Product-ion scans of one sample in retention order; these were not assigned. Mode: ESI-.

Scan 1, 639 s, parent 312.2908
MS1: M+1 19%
strong (>30%): 311.2957 312.2897

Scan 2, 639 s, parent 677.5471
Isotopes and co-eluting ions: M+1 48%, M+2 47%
strong (>30%): 126.9054
medium (5-30%): 363.1810

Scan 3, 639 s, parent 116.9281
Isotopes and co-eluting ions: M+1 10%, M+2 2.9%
strong (>30%): 100.9262 116.9291

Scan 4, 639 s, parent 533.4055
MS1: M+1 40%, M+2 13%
strong (>30%): 473.3851 474.3875
medium (5-30%): 475.3861

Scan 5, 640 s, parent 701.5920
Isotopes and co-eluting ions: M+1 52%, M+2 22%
strong (>30%): 641.5740 642.5759
medium (5-30%): 312.2910 643.5772
weak (<5%): 116.9276 456.2672 477.2824 516.2844 626.9210 644.5855

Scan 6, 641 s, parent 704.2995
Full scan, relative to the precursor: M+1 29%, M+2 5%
strong (>30%): 642.5741 643.5784
medium (5-30%): 312.2908 641.5700 644.5468 644.5828

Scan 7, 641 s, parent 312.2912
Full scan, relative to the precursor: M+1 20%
strong (>30%): 311.1715 311.2973

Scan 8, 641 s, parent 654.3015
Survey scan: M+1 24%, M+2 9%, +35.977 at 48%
strong (>30%): 112.9866
medium (5-30%): 118.9917 162.9819 175.0174 312.2902

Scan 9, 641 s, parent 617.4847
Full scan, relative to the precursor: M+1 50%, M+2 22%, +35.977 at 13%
strong (>30%): 363.1849 364.1860 531.3740 532.3749 601.4514 602.4549 617.4829
medium (5-30%): 345.9251 365.1840 603.4258

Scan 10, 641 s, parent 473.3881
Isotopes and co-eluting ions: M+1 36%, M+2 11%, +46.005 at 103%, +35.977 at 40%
strong (>30%): 473.3838
medium (5-30%): 219.0901 387.2736 457.3560

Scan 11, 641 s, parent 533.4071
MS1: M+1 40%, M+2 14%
strong (>30%): 473.3855 474.3878
medium (5-30%): 475.3858
weak (<5%): 219.0877

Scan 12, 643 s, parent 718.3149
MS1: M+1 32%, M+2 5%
strong (>30%): 312.2911
medium (5-30%): 313.2939
weak (<5%): 578.2705 716.5958

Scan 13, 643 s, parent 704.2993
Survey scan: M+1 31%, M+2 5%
strong (>30%): 642.5767 643.5758
medium (5-30%): 126.9042 312.2922 641.5724 644.5784 645.5746
weak (<5%): 254.2463 313.2965

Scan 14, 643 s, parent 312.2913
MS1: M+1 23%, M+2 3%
strong (>30%): 267.2356 312.2914

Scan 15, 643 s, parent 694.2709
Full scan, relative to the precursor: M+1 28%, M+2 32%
strong (>30%): 126.9049 219.0690 340.9053 383.2478

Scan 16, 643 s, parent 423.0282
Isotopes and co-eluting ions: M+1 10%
strong (>30%): 423.4263

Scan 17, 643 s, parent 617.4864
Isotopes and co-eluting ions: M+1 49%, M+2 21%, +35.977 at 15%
strong (>30%): 363.1834 531.3716 601.4480 602.4556 617.4799
medium (5-30%): 126.9067 364.1880 365.1828 532.3768 533.3743 603.4555
weak (<5%): 283.2654 531.5106

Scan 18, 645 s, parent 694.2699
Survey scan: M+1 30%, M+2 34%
strong (>30%): 126.9033 218.8319

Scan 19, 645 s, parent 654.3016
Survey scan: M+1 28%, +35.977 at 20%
strong (>30%): 118.9925 162.9828 312.2919
medium (5-30%): 112.9857 313.2939
weak (<5%): 114.9982 163.9870 359.0153 511.0884 534.3069

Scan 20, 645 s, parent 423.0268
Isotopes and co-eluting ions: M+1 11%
strong (>30%): 365.1665

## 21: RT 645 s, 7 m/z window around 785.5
strong (>30%): 785.5450 785.6681 786.6736
medium (5-30%): 126.9043 141.0141 253.2171 489.2998 531.3723 725.5126 725.5281 726.5146 727.5413 783.5074 786.5412 787.5598 787.6803 788.5536 788.6642

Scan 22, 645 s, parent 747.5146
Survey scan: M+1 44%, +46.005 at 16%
strong (>30%): 126.9047 255.2337 747.5153
medium (5-30%): 227.1908 227.2020 253.0907 282.2784 657.8866

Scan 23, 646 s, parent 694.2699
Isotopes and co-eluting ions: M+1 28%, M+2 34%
strong (>30%): 213.1797 677.4479

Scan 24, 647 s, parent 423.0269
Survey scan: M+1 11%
strong (>30%): 423.4161

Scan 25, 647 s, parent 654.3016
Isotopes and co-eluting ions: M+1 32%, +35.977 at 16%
strong (>30%): 118.9926 162.9827 312.2904
medium (5-30%): 313.2946
weak (<5%): 534.3111

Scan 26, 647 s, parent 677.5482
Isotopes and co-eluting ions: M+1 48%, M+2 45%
strong (>30%): 601.4395 617.4861 618.4969

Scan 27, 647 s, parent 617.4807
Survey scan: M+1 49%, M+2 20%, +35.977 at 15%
strong (>30%): 363.1839 364.1849 531.3734 532.3737 601.4513 602.4540 617.4832
medium (5-30%): 365.1817 533.3719 602.1934 603.4579

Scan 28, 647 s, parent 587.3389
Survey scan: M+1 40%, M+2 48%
strong (>30%): 112.9861 310.2354 533.3475

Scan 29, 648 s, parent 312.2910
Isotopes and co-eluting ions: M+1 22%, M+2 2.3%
strong (>30%): 264.2689 274.8836 312.2932
medium (5-30%): 221.0663 232.9201

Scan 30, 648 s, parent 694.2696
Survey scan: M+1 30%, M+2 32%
strong (>30%): 216.8317 692.5718

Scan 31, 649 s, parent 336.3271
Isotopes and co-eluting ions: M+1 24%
strong (>30%): 336.3255

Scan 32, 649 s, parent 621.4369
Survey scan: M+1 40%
strong (>30%): 319.1966 363.1841 364.1806 365.1844 533.3708 534.3675 603.4489 604.4494 619.4883 621.4317

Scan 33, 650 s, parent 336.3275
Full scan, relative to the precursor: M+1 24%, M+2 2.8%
strong (>30%): 336.3254

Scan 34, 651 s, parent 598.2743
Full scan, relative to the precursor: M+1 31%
strong (>30%): 533.3521 534.3528
medium (5-30%): 282.9785 534.3839 535.3503 578.2620

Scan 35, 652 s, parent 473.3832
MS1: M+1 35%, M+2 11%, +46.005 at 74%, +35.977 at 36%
strong (>30%): 473.3863
medium (5-30%): 219.0890 387.2751 457.3549
weak (<5%): 457.3412

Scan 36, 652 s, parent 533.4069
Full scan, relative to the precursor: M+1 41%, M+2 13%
strong (>30%): 473.3851 474.3874
medium (5-30%): 475.3868

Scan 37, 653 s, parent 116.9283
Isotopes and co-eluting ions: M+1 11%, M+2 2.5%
strong (>30%): 100.9268 116.9287

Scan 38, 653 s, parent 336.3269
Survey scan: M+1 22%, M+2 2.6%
strong (>30%): 336.3280
medium (5-30%): 255.8542

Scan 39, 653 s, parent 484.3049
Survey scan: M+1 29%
strong (>30%): 126.9040

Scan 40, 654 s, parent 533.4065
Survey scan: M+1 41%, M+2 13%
strong (>30%): 473.3852 474.3875
medium (5-30%): 475.3877

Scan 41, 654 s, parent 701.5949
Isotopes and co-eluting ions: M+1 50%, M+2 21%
strong (>30%): 641.5726 642.5773
medium (5-30%): 312.2915 643.5764
weak (<5%): 116.9299 304.9988 654.6084 655.6017

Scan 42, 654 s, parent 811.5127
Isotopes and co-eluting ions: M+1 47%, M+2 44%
strong (>30%): 811.5110
medium (5-30%): 116.9284 126.9052

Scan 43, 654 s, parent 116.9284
strong (>30%): 100.9263 116.9283

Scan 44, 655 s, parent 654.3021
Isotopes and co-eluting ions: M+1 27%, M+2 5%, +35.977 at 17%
strong (>30%): 312.2911 313.2937 484.3060
medium (5-30%): 115.0176 118.9940 145.0283 146.0312 162.9811 171.0086 189.0184 356.3141
weak (<5%): 485.3109 486.3119 609.3631

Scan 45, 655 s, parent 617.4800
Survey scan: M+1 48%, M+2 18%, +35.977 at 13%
strong (>30%): 363.1840 531.3715 601.4479 602.4504 617.4803
medium (5-30%): 141.0127 364.1852 365.1815 523.6953 530.5906 532.3726 533.3528 533.3792 603.4548

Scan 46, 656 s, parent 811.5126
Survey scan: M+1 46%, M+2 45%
strong (>30%): 811.5127
medium (5-30%): 103.0041 112.9776 161.0991 169.0489

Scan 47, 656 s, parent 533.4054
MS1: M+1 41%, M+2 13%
strong (>30%): 473.3852 474.3876
medium (5-30%): 475.3871

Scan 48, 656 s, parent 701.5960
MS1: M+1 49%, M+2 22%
strong (>30%): 641.5726 642.5744
medium (5-30%): 312.2894 643.5706
weak (<5%): 654.6113 655.6136

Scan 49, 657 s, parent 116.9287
strong (>30%): 100.9260 116.9283

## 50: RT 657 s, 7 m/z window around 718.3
strong (>30%): 312.2909
medium (5-30%): 313.2944 423.0272 718.3138
weak (<5%): 314.2950 578.2678 598.2761 716.5956 719.3166

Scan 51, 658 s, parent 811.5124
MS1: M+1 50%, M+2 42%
strong (>30%): 126.9059 811.5106
medium (5-30%): 161.1005 236.0826 303.2286 479.4772

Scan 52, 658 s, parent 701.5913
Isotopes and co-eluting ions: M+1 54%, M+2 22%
strong (>30%): 641.5732 642.5742
medium (5-30%): 643.5789
weak (<5%): 312.2848 476.2737

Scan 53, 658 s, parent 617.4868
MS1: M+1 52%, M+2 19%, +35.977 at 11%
strong (>30%): 363.1842 531.3698 532.3729 601.4501 602.4519 617.4807
medium (5-30%): 363.1636 364.1833 365.1808 533.3769 602.4199 603.4383 603.4540 603.4642

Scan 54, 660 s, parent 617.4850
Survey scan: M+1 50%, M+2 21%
strong (>30%): 363.1834 531.3737 532.3718 601.4523 602.4520 617.4810
medium (5-30%): 364.1844 365.1785 381.1955 603.4462

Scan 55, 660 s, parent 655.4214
strong (>30%): 312.2910
medium (5-30%): 162.9778 313.2971 437.2515 484.3019 485.3082 655.4187

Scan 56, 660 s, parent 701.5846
strong (>30%): 641.5723 642.5739
medium (5-30%): 312.2901 643.5747
weak (<5%): 496.2766 654.5999 655.6088

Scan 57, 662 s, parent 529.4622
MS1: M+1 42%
strong (>30%): 529.4597
medium (5-30%): 367.1589 465.2638 527.4355

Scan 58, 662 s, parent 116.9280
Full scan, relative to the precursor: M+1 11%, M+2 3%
strong (>30%): 100.9254 116.9284

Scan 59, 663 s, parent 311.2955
strong (>30%): 311.2978
medium (5-30%): 311.1706

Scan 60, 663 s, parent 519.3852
strong (>30%): 473.3861
medium (5-30%): 457.3539 474.3806 474.3861 475.3899

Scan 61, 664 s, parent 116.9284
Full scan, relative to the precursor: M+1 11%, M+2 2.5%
strong (>30%): 116.9287
medium (5-30%): 100.9257

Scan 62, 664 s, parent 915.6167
strong (>30%): 126.9052 141.0162 205.1588 277.1822 389.2282 512.0085 571.5378 607.4061 913.5792

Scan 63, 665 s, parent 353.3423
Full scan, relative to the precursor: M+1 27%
strong (>30%): 353.3428

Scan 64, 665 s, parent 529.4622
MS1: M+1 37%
strong (>30%): 529.4645
medium (5-30%): 437.2089

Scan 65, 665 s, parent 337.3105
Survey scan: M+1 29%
strong (>30%): 337.3117
medium (5-30%): 336.3229

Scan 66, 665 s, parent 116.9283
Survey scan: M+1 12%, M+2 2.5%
strong (>30%): 100.9261 116.9281

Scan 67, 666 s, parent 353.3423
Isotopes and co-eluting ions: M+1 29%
strong (>30%): 353.3416
weak (<5%): 255.2339

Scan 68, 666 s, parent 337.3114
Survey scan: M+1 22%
strong (>30%): 337.3119
medium (5-30%): 184.0593

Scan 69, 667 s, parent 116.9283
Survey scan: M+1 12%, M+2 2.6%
strong (>30%): 116.9288
medium (5-30%): 100.9257

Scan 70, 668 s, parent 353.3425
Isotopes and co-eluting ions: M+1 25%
strong (>30%): 353.3437
medium (5-30%): 307.1967

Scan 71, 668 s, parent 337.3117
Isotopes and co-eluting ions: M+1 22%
strong (>30%): 337.3106
medium (5-30%): 336.3273

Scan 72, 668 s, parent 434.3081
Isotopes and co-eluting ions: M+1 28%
strong (>30%): 314.2998 337.3069 337.3141 338.3191

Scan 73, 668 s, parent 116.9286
strong (>30%): 100.9256 116.9283

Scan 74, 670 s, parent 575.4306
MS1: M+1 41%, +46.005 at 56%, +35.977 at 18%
strong (>30%): 557.4193 558.4163 575.4265

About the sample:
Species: Asparagopsis taxiformis
Acquired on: Bruker timsTOF
Study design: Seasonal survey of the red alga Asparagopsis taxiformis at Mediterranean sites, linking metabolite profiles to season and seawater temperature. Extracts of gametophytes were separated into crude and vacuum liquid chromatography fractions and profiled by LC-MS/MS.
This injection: material: gametophyte thalli; time: Fall; sampling year: 2021; temp: 27; site: Rosh Hanikra
Title: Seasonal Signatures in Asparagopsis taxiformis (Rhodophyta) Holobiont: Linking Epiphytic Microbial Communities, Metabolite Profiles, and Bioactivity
